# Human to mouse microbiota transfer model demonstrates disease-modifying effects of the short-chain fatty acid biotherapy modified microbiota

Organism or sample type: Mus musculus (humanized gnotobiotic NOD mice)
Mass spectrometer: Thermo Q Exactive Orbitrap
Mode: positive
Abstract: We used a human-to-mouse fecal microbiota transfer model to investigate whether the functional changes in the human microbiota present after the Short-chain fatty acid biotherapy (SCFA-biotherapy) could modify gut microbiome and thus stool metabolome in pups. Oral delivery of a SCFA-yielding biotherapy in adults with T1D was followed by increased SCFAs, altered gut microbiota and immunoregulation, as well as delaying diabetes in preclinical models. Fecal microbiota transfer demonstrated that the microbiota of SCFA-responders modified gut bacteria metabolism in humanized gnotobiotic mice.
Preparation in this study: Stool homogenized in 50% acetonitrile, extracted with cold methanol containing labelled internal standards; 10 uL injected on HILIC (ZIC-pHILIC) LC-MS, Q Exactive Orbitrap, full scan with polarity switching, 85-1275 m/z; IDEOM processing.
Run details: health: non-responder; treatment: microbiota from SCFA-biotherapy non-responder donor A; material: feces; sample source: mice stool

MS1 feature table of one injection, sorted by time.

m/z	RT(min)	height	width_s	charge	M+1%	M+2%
172.097	6.29	2.1e6	80	-	-	-
235.061	6.29	2.0e6	67	-	-	-
271.031	6.29	9.5e5	11	-	-	-
225.077	6.31	2.6e6	57	-	-	-
370.149	6.31	2.4e6	58	-	-	-
156.066	6.31	1.5e6	79	-	-	-
100.069	6.32	1.6e6	37	-	-	-
100.064	6.32	1.4e6	47	-	-	-
101.073	6.34	1.2e6	40	-	-	-
564.141	6.34	1.1e6	24	-	-	-
100.083	6.35	1.9e6	23	-	-	-
100.088	6.35	1.9e6	12	-	-	-
309.038	6.38	3.0e6	46	-	-	-
151.097	6.38	2.6e6	54	-	-	-
266.124	6.38	1.3e6	65	-	-	-
439.185	6.38	1.2e6	28	-	-	-
134.081	6.40	1.4e6	81	-	-	-
334.090	6.42	1.3e6	73	-	-	-
278.125	6.49	1.0e6	67	-	-	-
118.086	6.52	1.2e6	85	-	-	-
130.159	6.57	1.1e6	96	-	-	-
100.070	6.64	1.3e6	24	-	-	-
182.080	6.90	3.7e6	108	1	9	-
100.089	6.95	1.3e6	6	-	-	-
128.954	6.97	9.8e5	61	-	-	-
100.083	7.03	1.2e6	46	-	-	-
186.094	7.27	1.1e6	63	-	-	-
597.365	7.29	1.2e6	28	1	39	-
276.196	7.30	1.8e6	65	-	-	-
103.087	7.35	9.6e5	9	-	-	-
452.323	7.38	1.6e6	68	-	-	-
146.981	7.45	1.1e6	19	-	-	-
144.983	7.47	2.4e6	23	-	-	-
195.123	7.47	9.8e5	8	-	-	-
300.290	7.47	9.6e5	24	-	-	-
586.342	7.48	1.5e6	11	1	37	-
520.367	7.48	1.2e6	9	-	-	-
518.349	7.50	2.9e6	10	1	32	-
231.171	7.50	2.8e6	8	-	-	-
828.511	7.50	1.1e6	17	1	48	-
424.307	7.52	1.0e6	7	-	-	-
257.150	7.53	1.5e6	23	-	-	-
332.183	7.53	1.4e6	5	-	-	-
428.266	7.53	1.1e6	5	-	-	-
362.255	7.55	3.5e6	5	1	21	-
351.155	7.55	3.0e6	11	-	-	-
309.207	7.55	1.9e6	5	-	-	-
630.298	7.55	1.8e6	5	-	-	-
389.172	7.55	1.8e6	11	-	-	-
217.155	7.55	1.7e6	11	-	-	-
355.264	7.55	1.4e6	5	-	-	-
293.212	7.55	1.3e6	11	-	-	-
245.187	7.55	1.1e6	11	-	-	-
513.140	7.55	9.8e5	7	-	-	-
311.222	7.56	1.0e6	5	-	-	-
524.372	7.58	2.5e6	10	1	32	-
355.186	7.58	2.3e6	12	-	-	-
439.184	7.58	2.3e6	6	-	-	-
238.072	7.58	2.2e6	12	-	-	-
639.324	7.58	2.2e6	14	-	-	-
621.313	7.58	1.5e6	12	-	-	-
239.139	7.59	3.3e6	11	-	-	-
325.155	7.59	3.2e6	15	-	-	-
520.339	7.59	2.4e6	5	-	-	-
482.325	7.59	1.7e6	5	-	-	-
522.356	7.59	1.4e6	7	1	43	-
701.495	7.61	2.8e6	5	-	-	-
322.128	7.61	2.6e6	38	-	-	-
556.300	7.61	2.5e6	13	-	-	-
391.209	7.61	2.2e6	10	-	-	-
394.150	7.61	1.9e6	7	-	-	-
395.098	7.61	1.3e6	5	-	-	-
477.141	7.61	1.3e6	5	-	-	-
338.122	7.62	3.6e6	14	-	-	-
447.129	7.62	2.4e6	8	-	-	-
408.167	7.62	2.1e6	6	-	-	-
380.172	7.62	2.0e6	8	-	-	-
405.167	7.62	1.4e6	47	-	-	-
332.114	7.62	1.3e6	18	-	-	-
395.160	7.62	1.2e6	22	-	-	-
247.108	7.62	1.0e6	9	-	-	-
243.087	7.64	3.7e6	8	-	-	-
370.149	7.64	3.3e6	13	-	-	-
348.145	7.64	3.0e6	7	-	-	-
279.134	7.64	2.9e6	31	-	-	-
426.262	7.64	2.8e6	5	-	-	-
219.087	7.64	2.8e6	10	-	-	-
368.133	7.64	2.6e6	24	-	-	-
335.161	7.64	2.6e6	29	-	-	-
338.160	7.64	2.5e6	6	-	-	-
450.177	7.64	2.4e6	6	-	-	-
358.150	7.64	2.4e6	5	-	-	-
302.306	7.64	2.4e6	13	-	-	-
304.119	7.64	2.2e6	9	-	-	-
334.130	7.64	2.1e6	10	-	-	-
268.130	7.64	2.1e6	5	-	-	-
310.147	7.64	2.0e6	6	-	-	-
264.087	7.64	1.9e6	8	-	-	-
498.325	7.64	1.9e6	11	-	-	-
298.097	7.64	1.9e6	5	-	-	-
356.170	7.64	1.9e6	5	-	-	-
378.155	7.64	1.7e6	6	-	-	-
416.265	7.64	1.7e6	5	-	-	-
238.129	7.64	1.6e6	8	-	-	-
422.182	7.64	1.6e6	4	-	-	-
372.165	7.64	1.6e6	16	-	-	-
198.113	7.64	1.6e6	13	-	-	-
129.055	7.64	1.6e6	7	-	-	-
375.156	7.64	1.6e6	9	-	-	-
423.178	7.64	1.5e6	53	-	-	-
512.205	7.64	1.5e6	6	-	-	-
406.149	7.64	1.5e6	5	-	-	-
318.134	7.64	1.5e6	14	-	-	-
342.264	7.64	1.4e6	5	-	-	-
254.151	7.64	1.4e6	4	-	-	-
285.124	7.64	1.2e6	5	-	-	-
433.199	7.64	1.2e6	5	-	-	-
321.181	7.64	1.2e6	5	-	-	-
478.293	7.64	1.1e6	5	-	-	-
452.157	7.64	1.1e6	12	-	-	-
419.182	7.64	1.1e6	9	-	-	-
436.161	7.64	1.1e6	13	-	-	-
347.125	7.64	1.1e6	13	-	-	-
402.286	7.65	4.8e6	4	-	-	-
595.349	7.65	4.2e6	6	1	37	-
254.139	7.65	4.1e6	9	-	-	-
340.138	7.65	4.0e6	17	-	-	-
306.134	7.65	4.0e6	7	-	-	-
323.160	7.65	4.0e6	10	-	-	-
360.275	7.65	3.9e6	9	-	-	-
337.176	7.65	3.8e6	6	-	-	-
336.254	7.65	3.7e6	5	-	-	-
220.098	7.65	3.7e6	12	-	-	-
323.124	7.65	3.5e6	6	-	-	-
456.332	7.65	3.5e6	4	-	-	-
296.149	7.65	3.4e6	6	-	-	-
237.124	7.65	3.4e6	8	-	-	-
154.087	7.65	3.3e6	6	-	-	-
364.138	7.65	3.1e6	12	-	-	-
280.117	7.65	3.1e6	23	-	-	-
325.177	7.65	3.0e6	11	-	-	-
264.123	7.65	3.0e6	16	-	-	-
276.123	7.65	3.0e6	28	-	-	-
266.125	7.65	3.0e6	7	-	-	-
194.082	7.65	2.9e6	9	-	-	-
301.119	7.65	2.9e6	6	-	-	-
452.314	7.65	2.9e6	8	-	-	-
153.066	7.65	2.9e6	7	-	-	-
196.134	7.65	2.9e6	5	-	-	-
332.151	7.65	2.8e6	6	-	-	-
278.139	7.65	2.8e6	6	-	-	-
368.171	7.65	2.8e6	7	-	-	-
428.302	7.65	2.8e6	5	-	-	-
354.155	7.65	2.7e6	14	-	-	-
448.281	7.65	2.7e6	5	-	-	-
290.139	7.65	2.7e6	5	-	-	-
154.098	7.65	2.6e6	4	-	-	-
287.140	7.65	2.6e6	5	-	-	-
416.337	7.65	2.6e6	5	-	-	-
263.139	7.65	2.6e6	12	-	-	-
308.112	7.65	2.6e6	24	-	-	-
234.113	7.65	2.6e6	5	-	-	-
361.140	7.65	2.5e6	10	-	-	-
140.071	7.65	2.5e6	17	-	-	-
269.150	7.65	2.5e6	5	-	-	-
368.292	7.65	2.5e6	7	-	-	-
415.187	7.65	2.5e6	10	1	45	-
400.270	7.65	2.4e6	4	-	-	-
266.139	7.65	2.4e6	7	-	-	-
336.144	7.65	2.3e6	10	-	-	-
366.155	7.65	2.3e6	8	-	-	-
293.150	7.65	2.3e6	6	-	-	-
379.150	7.65	2.2e6	11	-	-	-
396.166	7.65	2.2e6	19	-	-	-
318.301	7.65	2.2e6	12	-	-	-
358.259	7.65	2.2e6	5	-	-	-
425.193	7.65	2.1e6	11	-	-	-
280.155	7.65	2.1e6	10	-	-	-
124.076	7.65	2.1e6	5	-	-	-
444.297	7.65	2.1e6	6	-	-	-
363.156	7.65	2.1e6	14	-	-	-
212.129	7.65	2.0e6	8	-	-	-
316.119	7.65	2.0e6	7	-	-	-
468.187	7.65	2.0e6	6	-	-	-
333.145	7.65	2.0e6	9	-	-	-
277.119	7.65	1.9e6	8	-	-	-
414.322	7.65	1.9e6	5	-	-	-
192.103	7.65	1.9e6	10	-	-	-
360.254	7.65	1.9e6	8	-	-	-
290.212	7.65	1.8e6	7	-	-	-
267.113	7.65	1.7e6	5	-	-	-
341.150	7.65	1.7e6	11	-	-	-
308.259	7.65	1.7e6	5	-	-	-
273.124	7.65	1.7e6	12	-	-	-
432.333	7.65	1.7e6	5	-	-	-
431.184	7.65	1.6e6	8	-	-	-
337.140	7.65	1.6e6	32	-	-	-
304.155	7.65	1.5e6	5	-	-	-
310.165	7.65	1.5e6	14	-	-	-
274.144	7.65	1.5e6	5	-	-	-
